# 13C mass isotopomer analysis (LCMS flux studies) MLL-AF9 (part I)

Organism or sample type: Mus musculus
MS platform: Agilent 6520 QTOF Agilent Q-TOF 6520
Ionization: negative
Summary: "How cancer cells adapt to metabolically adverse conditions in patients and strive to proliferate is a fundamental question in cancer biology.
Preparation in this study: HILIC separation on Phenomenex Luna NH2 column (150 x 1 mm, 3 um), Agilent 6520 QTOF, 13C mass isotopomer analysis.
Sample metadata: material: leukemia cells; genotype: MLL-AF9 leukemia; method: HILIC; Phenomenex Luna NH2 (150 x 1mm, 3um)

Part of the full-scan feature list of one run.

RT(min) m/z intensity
4.05 419.327 1.3e3
4.06 389.300 4.7e3
4.06 212.087 1.8e3
4.06 515.278 1.2e3
4.08 74.007 2.3e3
4.08 371.071 2.0e3
4.08 243.192 1.8e3
4.08 679.550 1.8e3
4.08 243.062 1.6e3
4.08 129.054 1.4e3
4.10 369.067 4.5e3
4.10 227.194 1.9e3
4.10 707.635 1.6e3
4.10 401.050 1.5e3
4.10 391.049 1.3e3
4.10 825.530 1.3e3
4.10 171.059 1.2e3
4.11 173.116 2.1e3
4.13 487.399 3.2e3
4.13 841.539 1.9e3
4.15 194.053 3.8e3
4.15 275.054 2.1e3
4.16 701.582 1.8e3
4.16 680.605 1.7e3
4.16 236.180 1.4e3
4.16 277.050 1.2e3
4.18 207.068 5.5e3
4.18 706.633 2.6e3
4.18 93.034 2.1e3
4.18 287.098 1.7e3
4.20 277.154 2.4e3
4.20 465.340 2.0e3
4.20 369.234 1.7e3
4.20 468.164 1.5e3
4.20 627.499 1.2e3
4.21 360.120 2.1e3
4.21 223.027 1.7e3
4.21 311.142 1.5e3
4.21 761.539 1.4e3
4.21 201.113 1.4e3
4.21 213.149 1.3e3
4.23 903.558 2.0e3
4.25 659.198 5.0e3
4.25 243.185 2.1e3
4.25 329.189 1.4e3
4.26 720.218 1.7e3
4.26 853.274 1.5e3
4.26 390.304 1.4e3
4.28 347.084 1.9e3
4.28 539.323 1.9e3
4.28 794.309 1.8e3
4.28 346.095 1.4e3
4.30 481.171 1.9e3
4.30 623.303 1.8e3
4.30 553.192 1.8e3
4.30 349.079 1.3e3
4.30 208.070 1.2e3
4.31 526.144 5.1e3
4.33 290.101 2.6e3
4.33 539.141 2.6e3
4.33 679.545 1.8e3
4.33 801.554 1.4e3
4.33 702.590 1.2e3
4.35 419.083 1.7e3
4.35 905.574 1.4e3
4.35 463.143 1.3e3
4.36 359.116 5.7e3
4.36 345.094 4.6e3
4.36 621.295 4.4e3
4.36 129.091 2.9e3
4.36 719.215 2.8e3
4.36 793.307 2.6e3
4.36 763.544 1.7e3
4.36 337.122 1.5e3
4.36 274.060 1.3e3
4.36 825.549 1.2e3
4.38 166.029 2.0e3
4.38 238.091 1.2e3
4.40 159.101 1.8e3
4.40 311.136 1.5e3
4.41 759.526 1.3e3
4.45 544.448 4.9e3
4.45 546.446 2.3e3
4.45 760.519 1.7e3
4.45 303.136 1.4e3
4.45 61.988 1.3e3
4.46 287.094 1.7e3
4.46 347.090 1.5e3
4.46 905.568 1.3e3
4.48 881.520 4.3e3
4.48 480.175 3.3e3
4.48 479.100 1.3e3
4.48 361.116 1.2e3
4.48 854.276 1.2e3
4.50 147.044 5.5e3
4.50 351.216 3.9e3
4.50 545.451 2.2e3
4.50 543.102 1.9e3
4.51 546.127 1.9e3
4.51 661.198 1.6e3
4.51 709.611 1.5e3
4.51 787.528 1.2e3
4.53 408.157 2.3e3
4.53 419.086 1.7e3
4.53 346.068 1.4e3
4.55 263.139 2.4e3
4.55 907.536 1.4e3
4.56 467.158 5.7e3
4.60 468.153 1.7e3
4.61 660.199 2.9e3
4.61 117.074 1.9e3
4.61 741.518 1.6e3
4.61 388.820 1.5e3
4.61 281.245 1.3e3
4.63 223.029 1.6e3
4.63 568.493 1.6e3
4.63 433.261 1.5e3
4.63 321.087 1.5e3
4.63 650.299 1.3e3
4.63 311.114 1.2e3
4.65 345.114 4.3e3
4.66 251.077 2.1e3
4.66 643.288 1.5e3
4.66 390.309 1.2e3
4.68 623.316 1.6e3
4.68 287.096 1.6e3
4.68 236.178 1.5e3
4.70 649.298 3.2e3
4.70 289.058 3.1e3
4.70 786.512 1.6e3
4.71 204.085 2.8e3
4.73 570.276 1.3e3
4.75 347.092 1.3e3
4.76 701.587 1.4e3
4.78 493.339 2.2e3
4.78 199.169 1.5e3
4.78 352.219 1.3e3
4.80 345.099 4.0e3
4.80 145.086 2.5e3
4.80 121.032 1.9e3
4.81 601.320 3.4e3
4.85 805.985 5.1e3
4.85 88.040 1.9e3
4.85 236.175 1.8e3
4.85 741.521 1.7e3
4.85 966.997 1.4e3
4.85 451.163 1.3e3
4.86 211.081 2.7e3
4.86 171.101 2.0e3
4.86 657.275 1.7e3
4.86 223.026 1.5e3
4.86 275.054 1.3e3
4.88 817.536 3.7e3
4.88 594.509 1.5e3
4.90 941.493 1.3e3
4.90 176.046 1.2e3
4.91 786.511 1.6e3
4.93 715.434 5.2e3
4.95 281.247 1.5e3
4.95 236.175 1.4e3
4.96 583.323 2.8e3
4.96 585.333 2.6e3
4.98 217.029 3.6e3
4.98 867.545 3.6e3
4.98 227.139 2.5e3
4.98 915.479 1.3e3
4.98 780.507 1.2e3
5.00 360.122 2.0e3
5.00 502.419 1.7e3
5.00 502.099 1.3e3
5.01 242.176 5.0e3
5.01 800.548 1.5e3
5.01 256.234 1.4e3
5.03 502.415 1.6e3
5.03 726.499 1.3e3
5.06 266.054 2.4e3
5.06 170.075 1.9e3
5.06 227.199 1.8e3
5.06 836.528 1.7e3
5.08 501.414 4.0e3
5.08 572.463 2.5e3
5.08 724.501 1.7e3
5.08 131.071 1.6e3
5.08 127.013 1.4e3
5.08 515.275 1.2e3
5.08 229.150 1.2e3
5.10 239.075 4.0e3
5.10 377.084 1.4e3
5.10 226.966 1.3e3
5.11 457.170 2.3e3
5.11 286.039 1.4e3
5.11 810.514 1.3e3
5.11 782.503 1.2e3
5.13 752.506 3.0e3
5.13 660.460 1.5e3
5.13 891.487 1.4e3
5.13 751.530 1.4e3
5.13 765.526 1.4e3
5.13 710.476 1.2e3
5.15 214.064 2.6e3
5.15 571.467 2.5e3
5.15 187.101 1.3e3
5.15 130.991 1.2e3
5.16 321.076 2.5e3
5.16 180.058 1.4e3
5.16 695.175 1.4e3
5.16 227.196 1.3e3
5.16 390.169 1.3e3
5.16 277.118 1.2e3
5.18 569.272 4.3e3
5.18 98.006 3.2e3
5.18 781.490 2.5e3
5.18 868.546 2.3e3
5.18 202.107 1.2e3
5.20 266.053 2.5e3
5.20 515.150 2.4e3
5.20 369.232 2.4e3
5.20 204.983 2.3e3
5.20 780.516 1.5e3
5.21 570.466 5.3e3
5.21 705.990 1.5e3
5.21 966.993 1.3e3
5.23 686.476 3.5e3
5.23 557.309 2.8e3
5.23 445.131 1.7e3
5.25 115.074 5.0e3
5.25 239.075 3.8e3
5.25 778.521 3.5e3
5.25 395.092 1.7e3
5.25 723.505 1.5e3
5.25 765.548 1.5e3
5.26 638.207 1.8e3
5.26 826.555 1.6e3
5.26 286.096 1.5e3
5.26 502.417 1.2e3
5.28 750.527 3.9e3
5.28 282.083 2.9e3
5.28 798.530 2.3e3
5.30 841.548 4.6e3
5.30 864.576 4.0e3
5.30 796.501 1.6e3
5.30 660.467 1.2e3
5.31 647.466 1.8e3
5.33 871.550 1.8e3
5.33 837.595 1.3e3
5.35 115.065 5.3e3
5.38 845.550 1.8e3
5.40 829.284 1.4e3
5.41 870.557 3.2e3
5.41 798.509 2.2e3
5.43 800.542 1.7e3
5.43 846.650 1.4e3
5.45 866.566 2.7e3
5.46 688.547 3.9e3
5.46 689.554 3.1e3
5.46 677.548 1.8e3
5.46 698.558 1.2e3
5.50 547.467 3.7e3
5.51 548.463 3.8e3
5.53 227.197 1.5e3
5.55 716.438 2.1e3
5.55 116.063 1.4e3
5.56 801.560 2.0e3
5.56 826.538 1.5e3
5.58 799.521 1.7e3
5.58 388.825 1.7e3
5.58 570.481 1.6e3
5.58 261.055 1.3e3
5.60 549.464 1.3e3
5.61 217.030 2.8e3
5.61 777.549 1.7e3
5.61 804.544 1.4e3
5.65 712.491 3.4e3
5.66 715.434 6.1e3
5.66 802.554 2.7e3
5.66 517.148 1.4e3
5.68 345.092 1.3e3
5.68 744.514 1.2e3
5.73 690.517 2.8e3
5.73 399.050 1.7e3
5.73 445.130 1.7e3
5.73 800.512 1.4e3
5.73 820.555 1.3e3
5.78 407.164 1.9e3
5.78 467.161 1.2e3
5.80 718.435 1.4e3
5.81 192.065 3.0e3
5.81 424.789 1.4e3
5.83 801.551 1.5e3
5.88 227.199 1.6e3
5.88 390.826 1.5e3
5.90 717.434 3.1e3
5.90 193.054 1.3e3
5.90 228.078 1.2e3
5.91 743.509 4.0e3
5.91 116.047 1.4e3
5.93 713.495 1.7e3
5.93 245.124 1.5e3
5.93 827.509 1.2e3
5.95 770.519 3.4e3
5.95 799.530 1.3e3
5.95 796.519 1.2e3
5.96 558.463 2.5e3
5.98 572.480 1.3e3
6.00 825.482 1.7e3
6.00 179.057 1.3e3
6.01 821.536 1.4e3
6.03 867.563 2.0e3
6.05 690.515 2.4e3
6.06 824.479 3.2e3
6.08 717.522 3.4e3
6.08 304.054 2.3e3
6.10 256.235 1.7e3
6.11 369.235 1.3e3
6.13 304.052 2.6e3
6.16 327.030 2.3e3
6.16 690.519 1.9e3
6.16 445.133 1.4e3
6.18 172.097 3.3e3
6.18 820.580 2.3e3
6.18 306.051 1.4e3
6.18 201.121 1.2e3
6.20 841.577 5.9e3
6.20 797.530 1.6e3
6.20 821.551 1.5e3
6.20 868.579 1.3e3
6.21 236.176 1.3e3
6.25 762.564 3.5e3
6.25 1034.597 2.8e3
6.25 871.557 1.4e3
6.25 850.507 1.3e3
6.26 998.621 2.2e3
6.26 1036.597 1.6e3
6.28 121.029 3.9e3
6.28 852.504 1.2e3
6.30 269.078 3.5e3
6.30 391.288 2.3e3
6.30 867.578 1.8e3
6.30 758.572 1.3e3
6.30 690.628 1.2e3
6.30 698.558 1.2e3
6.31 131.053 3.9e3
6.31 265.121 1.5e3
6.33 826.516 1.9e3
6.33 1035.601 1.5e3
6.35 467.171 2.2e3
6.36 866.590 3.2e3
6.38 172.957 2.8e3
6.40 146.081 2.5e3
6.40 154.946 2.1e3
6.40 850.497 1.5e3
6.41 706.633 2.0e3
6.41 535.153 1.2e3
6.43 762.547 2.1e3
6.43 701.585 1.3e3
6.45 525.143 2.2e3
6.45 1060.613 1.2e3
6.46 824.489 1.4e3
6.46 236.177 1.3e3
6.46 852.515 1.2e3
6.48 479.172 4.3e3
6.48 93.034 1.3e3
6.50 221.091 2.1e3
6.51 360.119 1.7e3
6.51 199.169 1.5e3
6.51 858.539 1.5e3
6.53 829.554 2.5e3
6.53 211.078 2.2e3
6.53 1024.635 1.5e3
6.53 690.639 1.5e3
6.55 414.069 1.9e3
6.55 553.193 1.4e3
6.56 407.155 4.0e3
6.56 850.588 1.2e3
6.58 480.174 2.0e3
6.58 193.054 1.3e3
6.58 272.101 1.2e3
6.60 600.233 3.8e3
6.60 128.034 2.7e3
6.60 241.117 2.3e3
6.60 176.043 1.7e3
6.60 680.615 1.7e3
6.60 560.153 1.3e3
6.61 845.588 4.3e3
6.61 359.116 4.1e3
6.61 231.134 1.3e3
6.63 294.067 3.5e3
6.63 345.120 3.2e3
6.63 293.159 1.5e3
6.65 690.633 1.3e3
6.66 466.173 4.8e3
6.66 844.563 4.4e3
6.66 857.553 3.3e3
6.66 163.039 1.5e3
6.68 905.569 2.5e3
6.68 223.027 1.5e3
6.68 227.202 1.4e3
6.68 284.266 1.3e3
6.70 871.567 1.8e3
6.71 410.126 2.0e3
